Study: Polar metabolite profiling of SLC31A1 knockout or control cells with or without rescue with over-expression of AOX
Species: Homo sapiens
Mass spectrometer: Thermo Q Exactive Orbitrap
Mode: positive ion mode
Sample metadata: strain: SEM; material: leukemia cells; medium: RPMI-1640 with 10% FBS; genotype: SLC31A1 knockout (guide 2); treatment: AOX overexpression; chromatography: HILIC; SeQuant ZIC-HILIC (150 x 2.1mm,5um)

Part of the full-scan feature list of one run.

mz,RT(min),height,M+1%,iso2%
232.043,10.54,4.1e4,-,-
405.064,10.54,4.0e4,-,-
382.095,10.54,3.5e4,-,-
103.058,10.54,3.5e4,-,-
545.112,10.54,3.3e4,-,-
259.045,10.56,1.6e5,-,-
307.076,10.56,1.4e5,-,-
424.107,10.56,1.2e5,-,-
271.044,10.56,1.1e5,-,-
182.045,10.56,9.9e4,-,-
333.081,10.56,7.5e4,-,-
327.070,10.56,5.4e4,-,-
421.108,10.56,4.9e4,-,-
89.071,10.56,4.6e4,-,-
598.141,10.56,4.4e4,-,-
146.045,10.56,3.4e4,-,-
261.072,10.59,3.0e5,-,-
274.056,10.59,1.6e5,-,-
200.056,10.59,1.5e5,-,-
171.005,10.59,1.0e5,-,-
286.055,10.59,9.2e4,-,-
383.117,10.59,8.5e4,-,-
300.092,10.59,7.4e4,-,-
287.039,10.59,6.7e4,-,-
211.024,10.59,5.5e4,-,-
421.096,10.59,5.0e4,-,-
295.084,10.59,4.8e4,-,-
323.060,10.59,4.7e4,-,-
362.069,10.59,4.6e4,-,-
208.060,10.59,4.2e4,-,-
376.084,10.59,3.8e4,-,-
150.055,10.59,3.5e4,-,-
228.232,10.59,3.1e4,-,-
338.071,10.61,2.9e5,-,-
261.060,10.61,2.2e5,-,-
426.123,10.61,2.1e5,19,-
289.054,10.61,1.9e5,-,-
305.049,10.61,1.9e5,-,-
167.034,10.61,1.5e5,-,-
373.074,10.61,1.3e5,-,-
301.053,10.61,1.2e5,-,-
213.039,10.61,1.2e5,-,-
265.055,10.61,1.1e5,-,-
245.065,10.61,1.0e5,-,-
282.081,10.61,9.5e4,-,-
334.076,10.61,8.6e4,-,-
225.039,10.61,7.9e4,-,-
259.056,10.61,7.6e4,-,-
228.050,10.61,6.5e4,-,-
208.045,10.61,6.2e4,-,-
139.039,10.61,5.8e4,-,-
303.070,10.61,5.7e4,-,-
137.023,10.61,5.5e4,-,-
290.087,10.61,4.9e4,-,-
195.029,10.61,4.9e4,-,-
468.999,10.61,4.9e4,-,-
480.133,10.61,4.8e4,-,-
313.052,10.61,4.5e4,-,-
209.044,10.61,4.2e4,-,-
229.034,10.61,4.2e4,-,-
320.097,10.61,3.4e4,-,-
190.071,10.61,3.3e4,-,-
275.040,10.64,3.3e5,-,-
411.112,10.64,3.1e5,-,-
219.050,10.64,2.5e5,-,-
350.070,10.64,2.1e5,-,-
447.017,10.64,2.0e5,-,-
279.070,10.64,1.5e5,-,-
357.080,10.64,9.6e4,-,-
458.022,10.64,9.6e4,-,-
185.044,10.64,8.2e4,-,-
205.082,10.64,7.1e4,-,-
245.076,10.64,7.0e4,-,-
388.086,10.64,6.4e4,-,-
173.044,10.64,6.3e4,-,-
215.066,10.64,6.1e4,-,-
486.125,10.64,5.7e4,-,-
184.067,10.64,5.4e4,-,-
241.033,10.64,5.3e4,-,-
517.131,10.64,5.3e4,-,-
423.124,10.64,5.2e4,-,-
351.009,10.64,4.8e4,-,-
384.112,10.64,4.5e4,-,-
556.148,10.64,4.4e4,-,-
462.978,10.64,4.2e4,-,-
247.045,10.64,4.2e4,-,-
278.050,10.64,4.1e4,-,-
216.087,10.64,4.1e4,-,-
331.001,10.64,4.0e4,-,-
468.133,10.64,3.9e4,-,-
454.997,10.64,3.7e4,-,-
441.065,10.66,1.4e5,-,-
201.040,10.66,1.1e5,-,-
476.033,10.66,1.0e5,-,-
246.985,10.66,9.6e4,-,-
200.040,10.66,7.0e4,-,-
241.067,10.66,6.0e4,-,-
496.110,10.66,4.1e4,-,-
465.145,10.66,3.9e4,-,-
273.037,10.69,3.5e5,-,-
258.061,10.69,1.6e5,-,-
448.119,10.69,1.6e5,-,-
277.055,10.69,1.3e5,-,-
175.071,10.69,1.2e5,-,-
313.029,10.69,6.8e4,-,-
168.011,10.69,6.3e4,-,-
389.081,10.69,5.8e4,-,-
428.072,10.69,4.6e4,-,-
291.047,10.69,4.5e4,-,-
376.096,10.69,3.6e4,-,-
387.063,10.71,2.6e5,-,-
128.034,10.71,1.9e5,-,-
312.092,10.71,1.5e5,-,-
331.076,10.71,1.2e5,-,-
313.066,10.71,1.2e5,-,-
345.080,10.71,8.2e4,-,-
358.133,10.71,6.9e4,-,-
464.100,10.71,6.6e4,-,-
317.060,10.71,5.4e4,-,-
365.057,10.71,4.7e4,-,-
309.227,10.71,4.6e4,-,-
351.031,10.71,4.4e4,-,-
506.112,10.71,4.0e4,-,-
153.018,10.71,3.6e4,-,-
216.050,10.71,3.5e4,-,-
151.039,10.71,3.5e4,-,-
158.081,10.71,3.5e4,-,-
172.116,10.71,3.3e4,-,-
141.018,10.74,3.0e5,-,-
295.065,10.74,2.3e5,-,-
349.087,10.74,1.3e5,-,-
231.050,10.74,1.0e5,-,-
164.128,10.74,8.2e4,-,-
426.067,10.74,4.7e4,-,-
346.123,10.74,4.7e4,-,-
464.137,10.74,3.8e4,-,-
132.102,10.74,3.4e4,-,-
589.043,10.76,2.0e5,-,-
405.112,10.76,7.6e4,-,-
387.033,10.76,7.6e4,-,-
567.060,10.76,7.1e4,-,-
348.091,10.76,7.0e4,-,-
214.091,10.76,6.9e4,-,-
141.139,10.76,6.6e4,-,-
363.091,10.79,2.3e5,-,-
737.991,10.79,1.0e5,36,-
155.034,10.79,9.8e4,-,-
391.043,10.79,5.4e4,-,-
127.039,10.79,5.2e4,-,-
180.050,10.79,4.9e4,-,-
355.065,10.79,4.9e4,-,-
458.130,10.79,4.9e4,-,-
286.076,10.79,4.2e4,-,-
570.996,10.81,1.7e5,32,-
523.129,10.81,7.9e4,-,-
394.095,10.81,5.2e4,-,-
321.081,10.81,4.1e4,-,-
227.066,10.81,3.9e4,-,-
97.028,10.84,1.8e5,-,-
529.970,10.84,1.8e5,26,-
381.102,10.84,9.2e4,-,-
809.006,10.84,8.9e4,-,-
97.027,10.84,8.4e4,-,-
634.997,10.84,6.4e4,-,-
830.989,10.84,5.4e4,-,-
826.035,10.84,4.0e4,-,-
398.071,10.84,3.9e4,-,-
176.092,10.84,3.3e4,-,-
463.071,10.86,2.6e5,19,-
335.071,10.86,1.8e5,-,-
381.082,10.86,1.7e5,-,-
468.004,10.86,1.4e5,-,-
463.107,10.86,1.1e5,-,-
448.972,10.86,6.6e4,-,-
589.008,10.86,4.9e4,-,-
316.065,10.86,4.8e4,-,-
280.066,10.89,1.7e5,-,-
480.097,10.89,1.1e5,-,-
177.051,10.89,1.0e5,-,-
363.066,10.89,9.5e4,-,-
292.066,10.89,8.0e4,-,-
311.108,10.89,5.4e4,-,-
442.964,10.89,5.4e4,-,-
176.038,10.89,5.4e4,-,-
404.059,10.89,5.3e4,-,-
291.032,10.89,4.0e4,-,-
222.097,10.89,3.4e4,-,-
184.082,10.89,3.2e4,-,-
485.053,10.92,9.0e4,-,-
134.045,10.92,8.5e4,-,-
155.082,10.92,7.1e4,-,-
407.128,10.92,5.2e4,-,-
538.084,10.92,4.9e4,-,-
259.092,10.92,4.3e4,-,-
152.057,10.94,2.2e5,-,-
333.043,10.94,1.4e5,-,-
359.069,10.94,1.2e5,-,-
386.047,10.94,9.6e4,-,-
143.082,10.94,4.1e4,-,-
260.197,10.94,3.1e4,-,-
